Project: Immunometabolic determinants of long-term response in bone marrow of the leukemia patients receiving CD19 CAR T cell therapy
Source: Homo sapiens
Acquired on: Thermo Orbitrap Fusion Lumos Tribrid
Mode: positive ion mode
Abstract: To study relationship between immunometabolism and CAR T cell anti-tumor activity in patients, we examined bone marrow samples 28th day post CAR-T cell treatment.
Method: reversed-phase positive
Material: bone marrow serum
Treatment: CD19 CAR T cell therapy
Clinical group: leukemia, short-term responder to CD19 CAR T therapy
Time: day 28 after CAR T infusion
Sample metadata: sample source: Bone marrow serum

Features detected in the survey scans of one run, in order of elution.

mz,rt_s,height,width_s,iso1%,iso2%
177.061,59,3.7e6,5,-,-
1065.462,59,2.6e6,3,-,-
1348.741,59,2.5e6,3,-,-
1156.112,59,2.4e6,2,-,-
1002.799,59,2.3e6,3,-,-
1254.747,59,2.2e6,3,-,-
1025.462,59,2.2e6,3,-,-
313.036,59,2.1e6,5,-,-
1247.263,59,2.0e6,3,-,-
957.475,59,1.9e6,3,-,-
1133.450,59,1.9e6,3,-,-
1184.099,59,1.7e6,3,-,-
1194.749,59,1.7e6,2,-,-
652.973,59,1.6e6,4,-,-
752.913,59,1.5e6,3,-,-
929.488,59,1.4e6,3,135,-
1133.784,59,1.4e6,3,-,-
1221.256,59,1.3e6,2,-,-
1184.764,59,1.2e6,3,-,-
949.868,59,1.1e6,2,-,-
1201.771,59,1.1e6,3,-,-
980.800,59,1.1e6,4,-,-
135.003,59,1.1e6,7,-,-
1320.074,59,1.0e6,3,-,-
881.879,59,1.0e6,2,-,-
779.900,59,1.0e6,2,-,-
1030.786,59,9.6e5,3,-,-
1297.410,59,9.5e5,2,-,-
609.931,59,8.8e5,3,-,-
395.039,59,8.3e5,4,-,-
998.143,59,7.8e5,3,-,-
1009.308,59,5.5e6,3,-,-
169.095,59,5.5e6,5,-,-
574.876,59,5.4e6,3,-,-
990.787,59,5.3e6,3,21,16
1084.781,59,5.1e6,4,-,-
601.384,59,4.8e6,4,49,-
1314.748,59,4.4e6,3,-,-
745.346,59,4.4e6,4,72,-
155.079,59,4.4e6,5,-,-
1077.295,59,4.3e6,3,-,-
1118.774,59,3.9e6,3,-,-
1152.767,59,3.8e6,3,-,-
847.327,59,3.7e6,3,73,-
1280.755,59,3.7e6,3,-,-
677.359,59,3.7e6,3,79,-
684.844,59,3.6e6,3,-,-
820.819,59,3.6e6,3,-,-
752.831,59,3.6e6,3,34,-
888.806,59,3.4e6,3,-,-
881.320,59,3.4e6,3,83,-
1058.774,59,3.3e6,3,-,-
1020.138,59,3.3e6,3,-,-
1093.450,59,3.3e6,2,-,-
1088.126,59,3.0e6,3,-,-
997.476,59,2.9e6,3,-,-
327.052,59,2.9e6,5,-,-
643.365,59,2.9e6,3,89,-
949.307,59,2.6e6,3,99,-
567.390,59,2.6e6,4,-,-
1126.761,59,2.6e6,3,-,-
952.150,59,2.6e6,3,-,-
915.314,59,2.5e6,4,103,-
217.105,59,2.5e6,9,-,-
1048.125,59,2.5e6,3,-,-
531.014,59,2.4e6,5,-,-
983.301,59,2.3e6,4,-,-
1161.437,59,2.1e6,3,-,-
532.895,59,2.1e6,5,-,-
734.976,59,2.1e6,4,-,-
1213.269,59,2.1e6,3,-,-
609.371,59,2.1e6,3,59,-
1281.257,59,2.0e6,2,-,-
599.001,59,2.0e6,5,-,-
1085.282,59,1.9e6,3,-,-
666.989,59,1.8e6,5,-,-
1111.121,59,1.8e6,2,-,-
854.894,59,1.7e6,3,-,-
980.137,59,1.6e6,3,-,-
1093.781,59,1.6e6,4,-,-
1025.793,59,1.5e6,4,-,-
1179.109,59,1.5e6,2,-,-
257.162,59,1.5e6,7,-,-
1269.423,59,1.5e6,3,-,-
1020.472,59,1.4e6,3,-,-
1138.772,59,1.4e6,4,-,-
975.148,59,1.4e6,2,-,-
1201.437,59,1.4e6,3,-,-
888.888,59,1.4e6,3,-,-
1048.459,59,1.4e6,3,-,-
870.951,59,1.3e6,3,-,-
1153.271,59,1.3e6,3,-,-
820.901,59,1.3e6,3,-,-
1292.085,59,1.1e6,2,-,-
677.919,59,1.0e6,3,-,-
616.939,59,9.9e5,3,-,-
1252.087,59,9.4e5,3,-,-
855.313,59,9.1e5,2,-,-
129.052,59,8.6e5,9,-,-
245.100,59,7.9e5,10,-,-
413.266,59,7.6e5,6,-,-
1167.430,59,6.4e5,3,-,-
178.288,60,5.4e6,3,-,-
779.340,60,5.1e6,3,60,-
711.352,60,4.4e6,3,73,-
310.913,60,3.8e6,5,-,-
174.938,60,2.7e6,5,-,-
616.857,60,1.8e6,4,-,-
244.924,60,1.8e6,5,-,-
540.887,60,1.4e6,4,-,-
462.861,60,1.3e6,3,-,-
938.776,60,2.5e6,2,-,-
336.016,60,1.2e6,3,-,-
200.041,61,3.5e6,3,-,-
219.083,61,2.5e6,3,-,-
178.059,61,2.3e6,5,-,-
197.101,61,1.7e6,3,-,-
120.003,62,5.4e6,2,-,-
150.014,62,4.4e6,2,-,-
134.019,62,3.9e6,2,-,-
208.891,62,3.8e6,2,-,-
177.025,62,2.7e6,2,-,-
306.977,62,1.4e6,2,-,-
151.048,62,4.6e6,2,-,-
152.032,62,3.6e6,2,-,-
170.092,62,3.0e6,3,-,-
219.026,62,3.0e6,5,-,-
207.014,62,2.8e6,2,-,-
169.986,62,2.1e6,2,-,-
120.065,63,2.7e6,2,-,-
494.842,63,1.7e6,4,-,-
105.110,63,1.5e6,2,-,-
164.029,63,3.2e6,2,-,-
132.065,63,1.7e6,2,-,-
192.024,63,1.3e6,3,-,-
126.022,63,9.8e5,2,-,-
214.006,63,9.6e5,3,-,-
271.965,63,7.9e5,2,-,-
126.136,63,7.9e5,6,-,-
142.047,63,6.9e5,2,-,-
148.060,64,3.6e6,3,-,-
318.970,64,3.1e6,4,9,68
198.085,64,2.7e6,3,-,-
176.103,64,2.6e6,3,-,-
376.928,64,2.0e6,4,10,106
159.076,64,2.0e6,3,-,-
227.125,64,1.7e6,2,-,-
127.039,64,1.4e6,2,10,-
220.067,64,1.1e6,3,-,-
170.042,64,1.1e6,2,-,-
616.947,64,8.4e5,3,-,-
558.988,64,7.3e5,3,-,-
225.034,64,6.6e5,5,-,-
614.950,64,6.4e5,3,-,-
380.922,64,6.4e5,5,-,-
261.011,64,5.5e6,3,7,29
258.110,64,5.5e6,3,9,-
325.112,64,2.3e6,2,-,-
499.033,64,2.1e6,3,15,60
441.074,64,2.1e6,3,13,33
145.049,64,1.6e6,3,9,-
316.111,64,1.1e6,2,-,-
198.097,64,1.0e6,4,-,-
556.991,64,7.4e5,3,-,-
193.154,64,6.8e5,2,-,-
205.068,65,3.2e6,3,-,-
280.092,65,2.4e6,3,9,-
274.089,65,1.3e6,3,-,-
323.011,65,1.2e6,5,-,-
219.047,65,8.4e5,4,-,-
223.092,65,7.2e5,3,-,-
175.058,65,6.6e5,3,-,-
140.068,66,3.4e6,2,-,-
309.129,66,2.2e6,3,15,-
121.072,66,1.7e6,3,-,-
252.108,66,1.2e6,4,-,-
331.111,66,1.1e6,3,-,-
245.074,66,8.5e5,3,-,-
203.150,66,4.2e6,3,9,-
154.059,66,1.1e6,3,-,-
116.070,67,1.9e6,2,-,-
142.948,67,1.2e6,2,-,-
249.156,67,7.7e5,2,-,-
164.930,67,2.3e6,11,-,-
145.049,67,9.4e5,6,-,-
181.008,67,8.4e5,4,-,-
188.103,67,7.3e5,2,-,-
153.127,68,6.9e5,7,17,-
276.119,68,2.3e6,3,10,-
298.101,68,1.1e6,3,-,-
160.034,69,3.5e6,3,6,-
147.076,70,9.7e5,3,-,-
141.066,70,2.2e6,2,5,-
143.082,70,1.1e6,2,-,-
365.105,71,3.4e6,3,13,-
246.091,72,6.5e5,3,-,-
175.108,72,5.5e6,3,6,-
197.090,72,1.9e6,3,-,-
259.092,72,6.4e5,2,-,-
629.152,73,2.2e6,2,27,-
302.020,73,1.9e6,14,15,-
381.986,73,1.7e6,5,14,32
651.134,73,1.7e6,3,24,-
119.016,73,1.2e6,3,-,-
682.064,73,1.1e6,8,25,-
673.116,73,1.0e6,4,34,-
353.036,73,9.7e5,5,-,-
695.098,73,6.5e5,4,-,-
229.118,74,3.4e6,3,-,-
355.070,74,5.3e6,19,32,-
372.102,74,5.0e6,19,-,-
223.064,74,1.5e6,36,-,-
268.245,74,1.3e6,19,22,-
145.099,74,1.2e6,3,-,-
392.985,74,9.7e5,3,-,-
390.988,74,9.7e5,3,-,-
417.003,74,9.3e5,5,-,-
153.127,74,8.9e5,33,-,-
381.026,74,7.5e5,5,-,-
359.007,74,7.2e5,10,-,-
299.062,74,6.6e5,36,-,-
373.098,75,3.0e6,29,28,-
355.011,75,2.1e6,9,-,-
357.009,75,1.0e6,8,-,-
376.993,75,9.9e5,3,-,-
394.983,75,7.1e5,3,-,-
447.932,75,6.8e5,6,-,-
126.136,75,6.5e5,5,-,-
389.973,75,2.2e6,9,16,-
257.074,75,1.8e6,12,13,-
420.971,75,1.1e6,6,-,-
279.056,75,6.9e5,5,-,-
355.025,76,5.3e6,7,-,-
367.991,76,5.0e6,10,11,-
331.054,76,2.2e6,11,-,-
398.989,76,2.0e6,4,17,17
324.002,76,1.4e6,12,13,-
539.060,76,1.1e6,7,30,-
426.984,76,1.1e6,7,18,-
130.050,76,1.1e6,10,-,-
695.051,76,7.8e5,4,39,-
293.025,76,7.5e5,8,-,-
274.092,76,7.0e5,3,-,-
674.073,76,6.8e5,12,-,-
314.085,76,6.3e5,3,-,-
561.042,76,6.2e5,4,-,-
358.001,76,1.0e6,7,-,-
315.007,76,9.0e5,10,-,-
357.000,76,8.1e5,5,-,-
339.011,77,1.2e6,7,-,-
132.065,78,4.0e6,8,5,-
317.056,78,1.8e6,8,-,-
651.087,78,1.3e6,8,30,-
414.984,78,9.7e5,6,-,-
153.022,78,8.4e5,4,-,-
247.093,78,2.1e6,7,11,-
335.019,78,1.8e6,8,-,-
336.019,78,1.7e6,7,-,-
185.042,78,8.0e5,3,-,-
344.014,78,7.4e5,11,-,-
188.128,78,7.1e5,3,-,-
371.020,79,4.8e6,6,-,-
189.087,79,4.1e6,8,8,-
338.017,79,2.2e6,7,-,-
393.002,79,2.2e6,6,15,8
629.105,79,1.8e6,7,31,12
638.100,79,1.8e6,7,28,-
177.087,79,1.5e6,14,12,-
660.082,79,1.4e6,7,33,-
347.013,79,1.4e6,11,-,-
217.105,79,1.3e6,6,-,-
331.045,79,1.1e6,6,-,-
311.036,79,1.0e6,7,-,-
187.071,79,8.7e5,6,-,-
349.018,79,8.5e5,9,-,-
434.991,79,8.2e5,7,-,-
215.016,79,7.7e5,3,-,-
249.108,79,7.4e5,4,-,-
921.196,79,6.7e5,6,37,-
729.010,79,6.4e5,4,42,-
703.999,79,1.1e6,12,-,-
682.017,79,1.1e6,13,46,-
356.027,79,7.4e5,11,-,-
499.067,79,6.6e5,6,-,-
158.003,80,9.1e5,7,-,-
119.089,81,1.1e6,2,-,-
596.268,82,3.0e6,2,29,-
493.121,82,2.1e6,4,-,-
673.069,82,1.9e6,9,-,-
170.100,82,1.7e6,3,-,-
754.234,82,1.5e6,3,26,-
807.145,82,1.3e6,4,44,-
586.277,82,1.2e6,3,-,-
460.148,82,1.1e6,4,-,-
482.130,82,1.1e6,3,-,-
585.277,82,9.7e5,2,-,-
251.266,82,8.2e5,3,-,-
725.981,82,6.7e5,10,59,-
829.128,82,6.5e5,3,-,-
139.050,82,6.4e5,2,-,-
798.151,83,3.0e6,4,44,28
496.149,83,1.8e6,5,22,-
506.107,83,1.8e6,4,28,-
461.148,83,1.1e6,4,-,-
178.287,83,1.1e6,5,-,-
797.155,83,9.0e5,3,-,-
483.130,83,8.3e5,4,-,-
734.996,83,8.3e5,4,35,-
832.156,83,7.7e5,4,34,-
820.133,83,7.6e5,4,-,-
796.155,83,7.3e5,3,-,-
588.218,83,6.8e5,3,-,-
579.223,83,3.0e6,3,25,-
476.075,83,2.2e6,3,18,-
695.004,83,1.6e6,6,33,25
178.290,83,1.3e6,4,-,-
790.101,83,9.4e5,3,-,-
454.094,84,2.7e6,3,17,-
673.022,84,1.6e6,6,53,-
463.088,84,1.1e6,4,-,-
140.068,84,6.9e5,3,-,-
178.053,84,2.0e6,3,-,-
203.139,84,1.8e6,3,-,-
141.959,84,1.6e6,3,-,-
116.966,84,8.5e5,3,-,-
186.113,85,3.7e6,3,-,-
125.987,85,9.5e5,3,-,-
354.041,86,2.0e6,5,12,-
219.098,86,1.9e6,3,-,-
181.053,86,1.2e6,3,-,-
160.133,86,9.2e5,5,-,-
189.073,86,9.1e5,2,-,-
209.056,86,3.3e6,3,-,-
189.123,86,2.3e6,2,-,-
155.045,86,1.5e6,3,-,-
179.045,86,1.0e6,2,-,-
581.084,86,8.1e5,2,-,-
148.097,87,5.1e6,3,6,-
357.067,87,8.7e5,29,-,-
707.028,87,8.5e5,5,39,22
393.002,87,3.2e6,4,15,7
116.966,87,1.5e6,3,-,-
158.961,87,1.2e6,3,-,-
158.003,87,1.1e6,4,-,-
146.027,87,1.1e6,6,-,-
370.024,87,1.0e6,8,-,-
729.010,87,8.2e5,5,44,-
269.074,88,1.9e6,3,-,-
369.025,88,1.2e6,7,-,-
115.050,88,7.8e5,2,-,-
192.032,88,3.2e6,3,-,-
283.042,88,6.3e5,2,-,-
170.032,89,4.2e6,3,-,-
359.046,89,2.0e6,2,-,-
127.140,89,1.9e6,4,-,-
375.011,89,1.8e6,2,-,-
266.984,89,1.8e6,3,-,-
152.009,89,1.6e6,2,-,-
398.991,89,1.4e6,2,-,-
194.619,89,1.3e6,2,-,-
673.071,89,1.1e6,3,42,-
388.230,89,1.1e6,2,-,-
504.047,89,1.0e6,3,-,-
126.030,89,9.8e5,3,-,-
527.025,89,8.9e5,3,-,-
145.050,89,8.8e5,22,-,-
252.988,89,8.6e5,3,-,-
397.045,89,8.4e5,3,-,-
268.960,89,7.5e5,3,-,-
514.037,89,7.1e5,3,-,-
270.999,89,6.3e5,3,-,-
123.055,90,5.2e6,2,-,-
188.103,90,5.0e6,3,5,-
190.119,90,3.3e6,2,-,-
185.031,90,3.2e6,2,-,-
252.168,90,2.9e6,2,-,-
224.173,90,2.7e6,2,-,-
166.072,90,2.3e6,2,-,-
104.053,90,2.2e6,2,-,-
146.027,90,2.1e6,3,-,-
282.120,90,2.1e6,2,-,-
393.016,90,1.9e6,2,-,-
677.237,90,1.5e6,2,-,-
142.025,90,1.2e6,2,-,-
310.171,90,1.2e6,2,-,-
228.168,90,1.1e6,2,-,-
503.047,90,1.0e6,3,-,-
539.048,90,9.4e5,3,-,-
138.043,90,9.0e5,2,-,-
269.172,90,7.4e5,2,-,-
229.155,90,5.2e6,2,11,-
148.043,90,1.6e6,3,-,-
159.028,90,1.5e6,2,-,-
158.154,90,1.1e6,2,-,-
170.977,91,3.3e6,4,-,-
205.029,91,2.0e6,3,-,-
242.998,91,1.9e6,3,-,-
113.964,91,1.6e6,5,-,-
233.982,91,1.2e6,3,-,-
125.986,91,1.1e6,13,-,-
